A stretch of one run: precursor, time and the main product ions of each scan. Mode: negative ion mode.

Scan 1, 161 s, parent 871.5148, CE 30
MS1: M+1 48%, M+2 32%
607.335 7
797.593 1
830.594 8
835.511 2
835.535 2
835.573 1
871.523 100

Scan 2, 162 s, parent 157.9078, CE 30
61.989 100

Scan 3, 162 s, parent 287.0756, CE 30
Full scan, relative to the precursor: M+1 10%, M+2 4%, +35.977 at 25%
92.929 100
119.044 45
137.065 36
227.215 47

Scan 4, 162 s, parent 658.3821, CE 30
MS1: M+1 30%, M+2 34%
141.057 49
466.316 14
466.334 24
519.169 4
578.209 7
590.387 33
608.386 100
622.185 18
622.253 7

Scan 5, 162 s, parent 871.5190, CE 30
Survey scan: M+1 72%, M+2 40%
608.395 5
658.492 5
658.517 5
835.563 18
871.520 100

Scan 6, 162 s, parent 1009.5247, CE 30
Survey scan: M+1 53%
871.521 1
973.550 2
1006.308 1
1009.538 100

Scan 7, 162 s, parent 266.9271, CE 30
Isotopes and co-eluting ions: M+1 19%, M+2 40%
98.953 20
130.892 100
146.865 75

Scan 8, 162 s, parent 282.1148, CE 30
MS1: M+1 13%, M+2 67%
70.949 100

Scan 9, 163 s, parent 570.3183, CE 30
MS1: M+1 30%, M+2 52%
142.968 11
193.974 4
257.216 39
301.221 100
520.317 15
520.327 36
520.365 51
527.240 59
527.264 92
534.321 37

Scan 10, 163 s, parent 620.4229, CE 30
59.016 4
173.118 2
201.149 40
218.102 5
236.116 3
283.248 8
327.235 66
436.286 8
464.303 4
501.290 4
546.347 33
620.432 100

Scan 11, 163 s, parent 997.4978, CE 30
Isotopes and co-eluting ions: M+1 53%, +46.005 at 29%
397.125 4
397.149 3
590.368 12
687.327 3
979.500 2
997.499 100

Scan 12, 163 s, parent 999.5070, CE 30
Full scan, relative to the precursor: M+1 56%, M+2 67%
275.203 1
289.175 2
315.202 1
397.134 1
415.143 1
647.334 2
673.343 1
713.340 1
945.542 3
981.424 1
981.481 1
981.510 1
999.515 100

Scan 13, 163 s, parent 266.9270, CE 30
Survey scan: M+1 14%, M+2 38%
130.890 56
148.870 100
212.895 72

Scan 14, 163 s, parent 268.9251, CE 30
132.886 100

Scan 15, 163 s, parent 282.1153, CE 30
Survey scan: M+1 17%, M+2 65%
70.944 100
99.015 20

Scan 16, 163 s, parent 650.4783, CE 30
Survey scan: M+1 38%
201.150 14
466.337 2
614.232 19
650.473 100

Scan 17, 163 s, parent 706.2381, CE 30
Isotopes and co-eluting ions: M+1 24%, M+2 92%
144.870 97
310.025 29
611.184 14
620.271 87
650.497 21
656.245 100
656.260 50

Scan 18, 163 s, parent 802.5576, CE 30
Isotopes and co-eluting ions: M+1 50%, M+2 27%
303.239 3
347.258 2
365.270 2
436.287 1
466.334 1
750.506 1
750.543 5
752.530 2
752.561 22
766.382 2
784.556 47
784.596 5
802.559 100

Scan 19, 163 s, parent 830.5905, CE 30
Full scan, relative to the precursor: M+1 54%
365.277 1
752.560 1
778.568 1
780.561 1
780.593 8
780.676 1
802.564 1
812.586 29
830.595 100

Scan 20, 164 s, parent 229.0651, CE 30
46.997 39
59.016 16
71.016 100
84.995 25
96.962 100
99.008 57
111.010 21
112.990 76
114.994 29
192.975 42

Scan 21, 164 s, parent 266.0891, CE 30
96.958 100

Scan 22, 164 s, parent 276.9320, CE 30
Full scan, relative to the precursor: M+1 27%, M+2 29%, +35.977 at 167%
135.033 17
144.869 29
258.920 100
258.939 15

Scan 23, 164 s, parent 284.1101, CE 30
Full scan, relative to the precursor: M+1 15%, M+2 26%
72.942 100

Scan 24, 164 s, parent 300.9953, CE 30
59.015 33
96.961 21
138.971 100
180.981 43
199.985 60
248.983 33

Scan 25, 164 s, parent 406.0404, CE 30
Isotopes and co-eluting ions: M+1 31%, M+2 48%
72.943 72
140.977 100

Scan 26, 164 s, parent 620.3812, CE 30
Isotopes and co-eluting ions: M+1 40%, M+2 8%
59.014 5
173.119 4
201.151 5
218.107 14
283.241 16
300.035 2
327.233 100
408.969 3
436.279 4
501.289 2
546.344 57
620.385 2

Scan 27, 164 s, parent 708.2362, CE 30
128.892 16
144.869 4
146.867 100
620.269 64
622.260 9
628.287 17
656.218 35
656.243 31
658.246 88
658.269 9

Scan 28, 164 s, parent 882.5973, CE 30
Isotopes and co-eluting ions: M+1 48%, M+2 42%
347.254 2
814.583 9
814.624 3
832.506 5
832.605 100
832.635 25
832.702 3
844.515 4
864.596 12

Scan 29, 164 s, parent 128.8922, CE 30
128.892 100

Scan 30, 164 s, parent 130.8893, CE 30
130.889 100

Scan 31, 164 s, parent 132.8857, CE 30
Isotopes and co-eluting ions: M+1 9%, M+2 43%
132.882 100
132.897 37

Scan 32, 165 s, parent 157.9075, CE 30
61.989 100
111.912 3

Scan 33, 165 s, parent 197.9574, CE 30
42.005 100
61.988 61

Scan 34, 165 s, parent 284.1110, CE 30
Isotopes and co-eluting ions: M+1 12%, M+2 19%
61.986 100
72.941 81
72.951 54

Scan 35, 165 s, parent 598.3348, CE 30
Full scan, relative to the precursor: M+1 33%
218.102 7
236.114 3
283.244 21
327.234 100
328.237 4
329.244 12
501.287 7
546.345 92
548.351 12

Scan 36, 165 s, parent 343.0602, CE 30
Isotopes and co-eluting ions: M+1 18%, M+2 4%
59.013 33
71.011 23
97.029 46
97.034 13
113.020 7
130.889 34
143.033 100
198.956 71
201.026 9

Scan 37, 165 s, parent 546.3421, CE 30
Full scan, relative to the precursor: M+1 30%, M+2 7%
140.974 5
177.172 9
218.104 18
229.195 4
277.204 3
277.223 3
283.244 15
327.235 54
332.267 10
464.308 29
494.358 100
510.209 53
528.281 4
546.348 11

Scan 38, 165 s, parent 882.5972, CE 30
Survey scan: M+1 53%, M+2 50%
628.429 6
814.598 14
832.604 100
844.506 7
864.568 2
882.604 34

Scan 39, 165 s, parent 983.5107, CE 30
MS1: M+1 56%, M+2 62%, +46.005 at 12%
397.145 1
832.611 1
947.511 1
983.519 100

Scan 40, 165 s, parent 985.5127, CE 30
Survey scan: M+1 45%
291.192 1
983.501 3
983.536 1
985.523 100

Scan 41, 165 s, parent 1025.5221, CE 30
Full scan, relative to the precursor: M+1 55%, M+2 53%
989.538 2
1022.275 1
1025.531 100

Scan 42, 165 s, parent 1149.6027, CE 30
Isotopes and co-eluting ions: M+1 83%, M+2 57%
1025.530 1
1149.618 100

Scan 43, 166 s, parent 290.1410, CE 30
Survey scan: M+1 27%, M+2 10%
161.097 100

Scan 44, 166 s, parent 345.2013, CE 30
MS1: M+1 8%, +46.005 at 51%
74.029 14
130.085 19
143.118 100
301.163 39

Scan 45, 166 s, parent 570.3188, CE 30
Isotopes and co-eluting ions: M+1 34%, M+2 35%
48.034 2
193.984 3
218.106 4
236.110 5
257.227 27
258.931 6
301.218 100
498.256 4
520.327 60
520.368 5
534.206 4

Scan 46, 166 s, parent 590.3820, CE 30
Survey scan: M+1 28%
143.071 66
154.042 8
198.032 2
198.047 7
323.081 12
340.053 19
464.302 25
590.386 100

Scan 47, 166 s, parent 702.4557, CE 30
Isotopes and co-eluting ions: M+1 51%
59.014 6
236.113 6
273.257 2
365.333 15
409.308 100
583.359 22
583.374 9
628.410 34
628.429 91
650.424 7
650.488 13
702.462 10

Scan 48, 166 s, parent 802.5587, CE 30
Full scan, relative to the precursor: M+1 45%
303.231 1
347.257 2
365.286 1
436.278 1
555.277 3
555.294 1
750.535 4
752.542 3
752.570 8
784.552 35
784.593 4
802.561 100

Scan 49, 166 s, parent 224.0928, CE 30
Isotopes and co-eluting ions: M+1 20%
148.074 100

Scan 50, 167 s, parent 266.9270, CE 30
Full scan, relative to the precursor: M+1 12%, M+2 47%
148.867 100

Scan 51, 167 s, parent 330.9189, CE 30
214.922 3
232.922 5
258.920 100
258.945 3

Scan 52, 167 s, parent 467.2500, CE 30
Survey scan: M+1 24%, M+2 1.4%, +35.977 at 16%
130.083 12
182.086 51
199.105 15
264.173 27
284.156 55
467.249 100

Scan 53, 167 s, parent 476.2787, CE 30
153.001 11
171.014 2
266.111 7
476.275 100

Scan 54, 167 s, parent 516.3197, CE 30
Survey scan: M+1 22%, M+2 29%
195.975 4
377.239 4
466.331 100

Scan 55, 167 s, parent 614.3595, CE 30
115.039 9
115.043 10
356.966 7
356.990 36
357.995 93
466.309 16
556.283 100
556.322 13
562.392 22
564.356 51
564.392 29
564.431 13
578.259 43

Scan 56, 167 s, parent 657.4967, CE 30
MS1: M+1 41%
140.012 1
657.499 100

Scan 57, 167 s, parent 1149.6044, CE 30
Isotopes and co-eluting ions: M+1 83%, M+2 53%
657.497 3
1131.603 1
1149.611 100

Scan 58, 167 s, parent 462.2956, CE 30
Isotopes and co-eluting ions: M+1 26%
78.957 5
140.014 37
146.872 12
196.041 100
246.981 6
265.259 39
401.234 6
401.249 15

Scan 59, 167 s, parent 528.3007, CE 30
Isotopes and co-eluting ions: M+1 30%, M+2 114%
140.022 5
196.036 5
225.007 2
253.219 5
331.267 100
462.285 8
478.335 5
528.295 32

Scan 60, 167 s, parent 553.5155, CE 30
355.226 48
503.370 100
551.506 90

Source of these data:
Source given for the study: Galaxea fascicularis, Clavularia inflata
Acquired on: ABI Sciex 6600 TripleTOF
Method: HILIC, negative mode
Material: whole coral holobiont
Time: 72 h
Treatment: heat stress (33 °C)
Run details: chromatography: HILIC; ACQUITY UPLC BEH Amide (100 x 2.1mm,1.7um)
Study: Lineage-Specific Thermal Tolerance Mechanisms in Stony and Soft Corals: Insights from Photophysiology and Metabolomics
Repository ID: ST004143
